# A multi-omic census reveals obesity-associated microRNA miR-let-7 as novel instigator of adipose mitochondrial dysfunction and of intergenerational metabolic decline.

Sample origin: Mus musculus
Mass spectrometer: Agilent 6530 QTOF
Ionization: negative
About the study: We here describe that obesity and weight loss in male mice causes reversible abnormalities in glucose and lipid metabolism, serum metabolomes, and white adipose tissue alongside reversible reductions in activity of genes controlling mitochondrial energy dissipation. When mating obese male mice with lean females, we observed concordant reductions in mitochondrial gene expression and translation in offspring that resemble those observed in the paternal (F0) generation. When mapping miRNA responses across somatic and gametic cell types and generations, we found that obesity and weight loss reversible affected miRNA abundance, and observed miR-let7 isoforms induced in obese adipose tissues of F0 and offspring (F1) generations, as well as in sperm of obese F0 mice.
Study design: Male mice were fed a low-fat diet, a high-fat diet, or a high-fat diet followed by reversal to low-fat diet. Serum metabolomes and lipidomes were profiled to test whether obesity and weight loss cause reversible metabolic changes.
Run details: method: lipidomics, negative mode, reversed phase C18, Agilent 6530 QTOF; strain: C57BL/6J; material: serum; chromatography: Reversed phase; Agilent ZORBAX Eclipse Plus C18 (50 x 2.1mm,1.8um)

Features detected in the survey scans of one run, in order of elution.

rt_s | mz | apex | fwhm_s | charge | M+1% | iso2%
155 | 541.319 | 1.2e3 | 6 | - | - | -
155 | 218.932 | 1.2e3 | 10 | - | - | -
155 | 134.863 | 1.3e3 | 16 | - | - | -
156 | 545.013 | 2.5e3 | 54 | - | - | -
156 | 101.001 | 2.0e3 | 27 | - | - | -
156 | 307.225 | 1.5e3 | 6 | - | - | -
157 | 423.150 | 2.0e3 | 17 | - | - | -
158 | 448.174 | 1.3e3 | 24 | - | - | -
158 | 221.010 | 1.3e3 | 5 | - | - | -
158 | 218.930 | 1.2e3 | 9 | - | - | -
159 | 154.999 | 1.7e3 | 8 | - | - | -
159 | 130.944 | 1.2e3 | 5 | - | - | -
159 | 323.218 | 2.6e3 | 7 | 1 | 35 | -
159 | 405.221 | 1.2e3 | 9 | - | - | -
160 | 358.996 | 1.2e3 | 21 | - | - | -
160 | 219.004 | 1.2e3 | 31 | - | - | -
160 | 520.908 | 1.2e3 | 18 | - | - | -
161 | 216.935 | 1.4e3 | 6 | - | - | -
161 | 500.172 | 1.3e3 | 7 | - | - | -
161 | 277.205 | 2.0e3 | 2 | - | - | -
161 | 209.003 | 1.5e3 | 39 | - | - | -
161 | 101.933 | 1.1e3 | 14 | - | - | -
162 | 752.512 | 2.5e3 | 5 | 1 | 49 | 25
162 | 671.266 | 2.1e3 | 5 | - | - | -
163 | 225.003 | 2.0e3 | 5 | - | - | -
163 | 159.975 | 2.6e3 | 19 | - | - | -
163 | 397.224 | 2.1e3 | 61 | - | - | -
163 | 130.942 | 1.5e3 | 16 | - | - | -
163 | 225.009 | 1.5e3 | 4 | - | - | -
163 | 381.228 | 1.5e3 | 18 | - | - | -
164 | 497.285 | 1.4e3 | 4 | - | - | -
164 | 255.014 | 1.1e3 | 6 | - | - | -
165 | 305.214 | 2.1e3 | 9 | - | - | -
165 | 734.499 | 1.7e3 | 5 | - | - | -
165 | 277.195 | 2.0e3 | 4 | - | - | -
166 | 523.360 | 1.5e3 | 5 | 1 | 46 | -
166 | 401.135 | 1.5e3 | 16 | - | - | -
166 | 916.533 | 1.1e3 | 3 | - | - | -
166 | 347.218 | 2.8e3 | 7 | - | - | -
166 | 283.032 | 1.4e3 | 17 | - | - | -
166 | 915.533 | 1.2e3 | 6 | - | - | -
167 | 291.195 | 2.0e3 | 3 | - | - | -
167 | 771.249 | 1.2e3 | 8 | - | - | -
167 | 847.236 | 1.1e3 | 9 | - | - | -
167 | 689.246 | 2.6e3 | 9 | 1 | 34 | -
167 | 765.233 | 1.8e3 | 9 | - | - | -
167 | 579.214 | 1.6e3 | 3 | - | - | -
167 | 511.223 | 1.4e3 | 8 | - | - | -
167 | 985.457 | 1.2e3 | 5 | - | - | -
168 | 965.678 | 2.8e3 | 4 | 1 | 67 | -
168 | 1200.236 | 2.7e3 | 6 | 1 | 44 | -
168 | 657.438 | 2.7e3 | 4 | 1 | 45 | -
168 | 903.452 | 2.4e3 | 6 | 1 | 51 | -
168 | 1038.739 | 2.2e3 | 4 | 1 | 66 | 27
168 | 666.430 | 1.7e3 | 5 | - | - | -
168 | 365.219 | 1.4e3 | 4 | - | - | -
168 | 1041.669 | 1.4e3 | 4 | 1 | 71 | -
168 | 1048.685 | 1.3e3 | 4 | - | - | -
168 | 900.523 | 1.2e3 | 8 | 1 | 69 | -
168 | 883.676 | 2.9e3 | 4 | 1 | 70 | -
168 | 821.468 | 2.9e3 | 3 | - | - | -
168 | 421.251 | 2.6e3 | 6 | - | - | -
168 | 793.460 | 2.6e3 | 5 | - | - | -
168 | 497.210 | 2.4e3 | 4 | - | - | -
168 | 375.218 | 2.3e3 | 5 | - | - | -
168 | 909.465 | 2.2e3 | 5 | 1 | 55 | -
168 | 740.446 | 2.1e3 | 6 | - | - | -
168 | 473.257 | 2.0e3 | 6 | - | - | -
168 | 503.249 | 1.7e3 | 7 | - | - | -
168 | 555.253 | 1.4e3 | 6 | - | - | -
168 | 959.663 | 1.3e3 | 3 | 1 | 69 | -
168 | 848.530 | 1.3e3 | 6 | 1 | 62 | -
168 | 668.405 | 1.2e3 | 10 | - | - | -
168 | 1123.673 | 1.1e3 | 4 | 1 | 86 | -
169 | 497.216 | 2.8e3 | 5 | - | - | -
169 | 620.365 | 2.4e3 | 5 | 1 | 63 | -
169 | 281.375 | 1.8e3 | 5 | - | - | -
169 | 541.216 | 1.6e3 | 7 | - | - | -
169 | 679.431 | 1.4e3 | 4 | 1 | 50 | 57
169 | 1013.676 | 1.4e3 | 4 | - | - | -
169 | 412.213 | 1.4e3 | 6 | - | - | -
169 | 684.233 | 1.3e3 | 8 | - | - | -
169 | 763.442 | 1.2e3 | 2 | - | - | -
169 | 907.677 | 1.2e3 | 3 | - | - | -
169 | 769.460 | 2.8e3 | 5 | 1 | 51 | 27
169 | 463.206 | 2.2e3 | 6 | - | - | -
169 | 573.240 | 2.1e3 | 7 | 1 | 49 | -
169 | 429.222 | 1.7e3 | 7 | - | - | -
169 | 378.212 | 1.7e3 | 6 | - | - | -
169 | 441.246 | 1.3e3 | 13 | - | - | -
169 | 735.459 | 1.2e3 | 4 | - | - | -
169 | 527.253 | 1.1e3 | 6 | - | - | -
169 | 989.671 | 1.1e3 | 3 | 1 | 80 | -
170 | 653.451 | 2.7e3 | 4 | 1 | 48 | 27
170 | 794.469 | 2.0e3 | 6 | 1 | 41 | 31
170 | 217.120 | 1.8e3 | 5 | - | - | -
170 | 495.364 | 1.8e3 | 6 | - | - | -
170 | 401.210 | 1.6e3 | 3 | - | - | -
170 | 461.224 | 1.6e3 | 5 | - | - | -
170 | 253.030 | 1.4e3 | 32 | - | - | -
170 | 365.216 | 1.3e3 | 4 | - | - | -
170 | 851.464 | 1.3e3 | 4 | - | - | -
170 | 875.469 | 1.1e3 | 5 | - | - | -
170 | 543.222 | 1.1e3 | 5 | - | - | -
170 | 388.211 | 2.5e3 | 6 | 1 | 33 | -
170 | 433.328 | 1.9e3 | 9 | - | - | -
170 | 692.411 | 1.6e3 | 7 | - | - | -
170 | 339.197 | 1.5e3 | 12 | - | - | -
170 | 729.456 | 1.4e3 | 8 | - | - | -
170 | 631.243 | 1.3e3 | 7 | - | - | -
170 | 579.222 | 1.2e3 | 3 | - | - | -
171 | 439.216 | 3.0e3 | 3 | - | - | -
171 | 291.199 | 1.9e3 | 5 | - | - | -
171 | 171.093 | 1.1e3 | 5 | - | - | -
173 | 431.236 | 1.8e3 | 7 | - | - | -
173 | 197.048 | 1.7e3 | 26 | - | - | -
173 | 223.139 | 1.5e3 | 14 | - | - | -
173 | 479.370 | 2.2e3 | 4 | 1 | 43 | -
173 | 520.907 | 1.6e3 | 9 | - | - | -
173 | 656.883 | 1.3e3 | 13 | - | - | -
173 | 155.002 | 1.3e3 | 4 | - | - | -
173 | 983.005 | 1.2e3 | 5 | - | - | -
174 | 101.001 | 2.1e3 | 20 | - | - | -
174 | 255.010 | 1.2e3 | 2 | - | - | -
174 | 146.973 | 1.1e3 | 10 | - | - | -
174 | 421.156 | 2.9e3 | 16 | - | - | -
174 | 493.334 | 2.1e3 | 6 | 1 | 35 | -
174 | 277.194 | 1.4e3 | 5 | - | - | -
175 | 225.004 | 1.9e3 | 8 | - | - | -
175 | 291.203 | 1.8e3 | 3 | - | - | -
175 | 437.218 | 1.3e3 | 4 | - | - | -
175 | 415.304 | 1.7e3 | 24 | - | - | -
176 | 373.010 | 1.5e3 | 7 | - | - | -
176 | 709.017 | 1.3e3 | 8 | - | - | -
176 | 388.028 | 1.2e3 | 11 | - | - | -
176 | 508.344 | 1.2e3 | 3 | - | - | -
176 | 221.009 | 1.2e3 | 7 | - | - | -
176 | 216.935 | 1.1e3 | 6 | - | - | -
176 | 636.421 | 1.7e3 | 7 | 1 | 54 | -
176 | 311.168 | 1.4e3 | 72 | - | - | -
176 | 541.370 | 1.3e3 | 5 | - | - | -
177 | 545.014 | 2.6e3 | 8 | - | - | -
177 | 627.016 | 2.3e3 | 10 | - | - | -
177 | 305.221 | 1.9e3 | 4 | - | - | -
177 | 239.091 | 1.9e3 | 3 | - | - | -
177 | 154.999 | 1.5e3 | 4 | - | - | -
177 | 338.231 | 1.1e3 | 5 | - | - | -
177 | 847.533 | 1.1e3 | 11 | - | - | -
178 | 101.933 | 1.3e3 | 8 | - | - | -
178 | 633.033 | 1.1e3 | 9 | - | - | -
178 | 508.351 | 1.1e3 | 5 | - | - | -
179 | 576.427 | 1.3e3 | 6 | - | - | -
179 | 624.389 | 1.3e3 | 8 | - | - | -
179 | 309.178 | 2.8e3 | 4 | - | - | -
179 | 685.434 | 1.7e3 | 4 | 1 | 58 | -
179 | 422.138 | 1.6e3 | 4 | - | - | -
180 | 687.414 | 1.8e3 | 4 | - | - | -
180 | 291.006 | 1.9e3 | 35 | - | - | -
180 | 473.277 | 1.5e3 | 8 | - | - | -
180 | 239.085 | 1.5e3 | 2 | - | - | -
180 | 146.972 | 1.2e3 | 36 | - | - | -
181 | 557.450 | 1.4e3 | 6 | - | - | -
181 | 116.971 | 2.8e3 | 97 | - | - | -
181 | 685.430 | 1.7e3 | 7 | 1 | 56 | 74
181 | 225.006 | 1.7e3 | 3 | - | - | -
181 | 335.032 | 1.5e3 | 34 | - | - | -
181 | 639.454 | 1.4e3 | 6 | - | - | -
181 | 653.214 | 1.4e3 | 6 | - | - | -
181 | 417.227 | 1.3e3 | 5 | - | - | -
181 | 763.537 | 1.2e3 | 4 | - | - | -
181 | 803.506 | 1.1e3 | 6 | 1 | 46 | -
182 | 397.241 | 2.8e3 | 6 | - | - | -
182 | 323.218 | 2.7e3 | 8 | 1 | 23 | -
182 | 449.247 | 2.6e3 | 6 | - | - | -
182 | 422.130 | 2.2e3 | 6 | - | - | -
182 | 197.961 | 1.9e3 | 29 | - | - | -
182 | 253.030 | 1.9e3 | 24 | - | - | -
182 | 340.123 | 1.8e3 | 20 | - | - | -
182 | 422.215 | 1.7e3 | 4 | - | - | -
182 | 487.228 | 1.6e3 | 8 | - | - | -
182 | 735.464 | 1.5e3 | 8 | - | - | -
182 | 689.461 | 1.3e3 | 3 | - | - | -
182 | 735.215 | 1.3e3 | 8 | - | - | -
182 | 477.196 | 1.3e3 | 7 | - | - | -
182 | 375.180 | 1.3e3 | 3 | - | - | -
182 | 276.991 | 3.0e3 | 72 | - | - | -
182 | 351.221 | 3.0e3 | 4 | - | - | -
182 | 975.681 | 2.6e3 | 4 | 1 | 59 | -
182 | 1176.235 | 2.4e3 | 6 | 1 | 50 | -
182 | 937.451 | 2.3e3 | 6 | 1 | 41 | -
182 | 597.366 | 2.2e3 | 6 | 1 | 29 | -
182 | 454.117 | 2.0e3 | 6 | - | - | -
182 | 319.236 | 1.8e3 | 8 | - | - | -
182 | 1057.685 | 1.7e3 | 5 | 1 | 61 | -
182 | 887.659 | 1.7e3 | 3 | 1 | 66 | -
182 | 713.436 | 1.6e3 | 5 | 1 | 47 | 59
182 | 610.428 | 1.6e3 | 3 | - | - | -
182 | 631.428 | 1.6e3 | 5 | 1 | 64 | -
182 | 283.038 | 1.5e3 | 8 | - | - | -
182 | 493.254 | 1.4e3 | 5 | - | - | -
